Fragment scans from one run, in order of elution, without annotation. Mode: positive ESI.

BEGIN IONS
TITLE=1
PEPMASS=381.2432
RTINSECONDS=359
381.243 100
363.237 4
123.043 3
195.101 2
365.244 2
121.061 2
364.262 2
379.220 2
293.132 2
145.097 2
181.086 2
137.060 2
209.081 2
107.048 2
363.199 2
119.086 2
95.087 2
237.112 1
163.069 1
167.062 1
195.066 1
365.284 1
223.099 1
164.080 1
157.068 1
168.980 1
379.169 1
155.071 1
END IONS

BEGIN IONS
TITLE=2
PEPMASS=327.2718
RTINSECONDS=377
95.016 100
77.006 92
327.271 25
117.038 13
113.027 11
96.015 11
309.262 10
121.031 9
121.099 9
109.103 7
109.032 7
101.044 7
95.086 6
97.010 5
78.007 5
137.060 5
131.050 5
155.090 5
81.070 5
111.063 5
159.083 4
93.070 4
97.047 4
281.229 4
147.084 4
97.105 4
310.261 4
119.087 4
END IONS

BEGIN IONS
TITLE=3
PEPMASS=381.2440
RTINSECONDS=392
381.244 100
209.080 9
363.234 9
321.241 6
163.073 6
179.067 6
195.100 6
95.085 5
379.202 5
237.106 5
175.028 5
121.061 4
179.107 4
379.252 4
123.080 4
121.100 3
157.015 3
171.013 3
205.086 3
137.058 3
265.022 3
199.147 3
135.079 3
333.126 3
255.121 3
193.081 3
183.064 3
379.315 3
END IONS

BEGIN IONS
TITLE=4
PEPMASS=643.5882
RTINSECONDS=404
171.014 100
153.004 46
391.307 46
137.008 34
155.020 33
643.588 30
329.156 22
392.306 19
407.303 17
197.079 17
137.058 16
172.015 16
123.043 15
209.079 15
640.561 14
255.121 13
327.145 12
211.095 12
183.063 11
267.124 11
181.084 11
337.242 11
193.084 10
271.117 9
253.101 9
154.005 9
121.064 9
389.286 9
END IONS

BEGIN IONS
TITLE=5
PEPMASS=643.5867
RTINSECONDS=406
171.014 100
153.004 38
391.306 36
155.019 33
137.009 26
329.158 26
392.309 20
121.014 20
643.586 16
327.141 15
341.160 14
181.082 14
640.557 13
172.016 13
123.041 12
407.300 11
311.143 11
267.121 11
283.113 10
237.108 9
211.095 9
295.151 8
255.119 8
641.560 8
381.245 8
137.058 8
223.094 7
327.273 7
END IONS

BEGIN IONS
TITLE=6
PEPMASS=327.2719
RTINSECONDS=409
95.016 100
77.006 98
327.270 20
113.027 14
117.037 10
309.261 9
147.085 8
95.085 7
131.053 6
121.032 6
96.016 6
121.062 5
101.041 5
75.027 5
78.007 5
83.086 5
117.072 5
145.067 4
141.074 4
97.101 4
109.102 4
171.014 4
115.058 4
81.069 4
123.043 4
137.013 4
61.011 4
99.062 4
END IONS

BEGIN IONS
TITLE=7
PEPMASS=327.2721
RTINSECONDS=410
95.016 100
77.006 91
327.270 22
113.026 14
117.037 12
78.006 10
95.085 7
309.259 7
147.083 7
121.032 6
96.017 6
171.014 6
141.073 5
115.056 5
97.015 5
143.089 4
97.048 4
121.064 4
183.062 4
131.051 4
145.068 4
69.070 4
167.125 3
135.046 3
161.098 3
81.071 3
107.084 3
109.101 3
END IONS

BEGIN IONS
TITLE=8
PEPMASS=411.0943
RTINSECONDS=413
411.094 100
209.077 8
123.078 7
225.065 6
123.042 6
223.097 5
137.096 5
95.086 5
226.048 4
409.271 4
179.068 4
227.041 4
77.005 4
172.993 4
225.039 4
237.114 4
137.060 4
409.375 3
351.179 3
117.074 3
228.041 3
165.052 3
279.160 3
295.160 3
193.080 3
183.067 3
364.185 3
111.080 3
END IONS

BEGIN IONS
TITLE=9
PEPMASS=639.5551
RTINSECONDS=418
171.014 100
153.003 28
639.558 25
155.019 24
137.009 21
407.302 20
391.307 16
172.014 15
123.043 14
329.155 13
323.151 12
341.161 9
408.304 8
209.078 7
337.236 7
137.058 7
211.097 7
637.540 7
181.086 7
189.024 6
195.099 6
295.116 6
325.164 6
321.241 6
389.287 6
121.015 5
327.142 5
253.109 5
END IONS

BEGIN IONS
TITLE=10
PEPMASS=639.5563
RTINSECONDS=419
171.014 100
639.555 29
153.003 23
155.020 21
137.009 15
323.146 15
391.306 13
407.299 13
209.079 10
123.041 9
137.056 8
408.305 8
295.117 7
197.079 7
172.014 7
637.542 7
329.159 7
195.102 6
339.145 6
295.150 6
337.232 5
237.106 5
367.264 5
211.097 5
223.091 5
221.120 4
389.285 4
193.078 4
END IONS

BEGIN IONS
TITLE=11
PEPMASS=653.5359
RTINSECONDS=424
171.014 100
337.235 39
153.003 37
635.527 28
311.147 22
637.542 22
653.536 22
123.042 20
137.058 19
636.528 17
367.268 17
181.083 17
155.018 16
385.257 15
327.271 14
209.079 14
179.068 13
319.222 13
237.109 12
223.094 12
341.159 12
195.099 12
321.244 11
407.300 11
381.174 10
221.114 9
651.347 9
337.161 9
END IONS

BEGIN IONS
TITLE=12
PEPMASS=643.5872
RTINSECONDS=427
171.014 100
155.019 45
391.304 35
153.004 31
137.009 26
643.587 23
121.014 15
392.307 14
172.014 12
123.042 12
407.302 11
640.560 10
173.012 9
329.159 8
181.083 7
197.080 7
641.554 7
209.080 6
156.998 6
297.131 6
156.019 6
271.118 5
390.294 5
237.109 5
223.095 5
137.055 5
311.145 5
267.123 5
END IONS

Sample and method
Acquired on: maXis
Method: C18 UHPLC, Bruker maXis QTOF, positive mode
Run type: blank
Data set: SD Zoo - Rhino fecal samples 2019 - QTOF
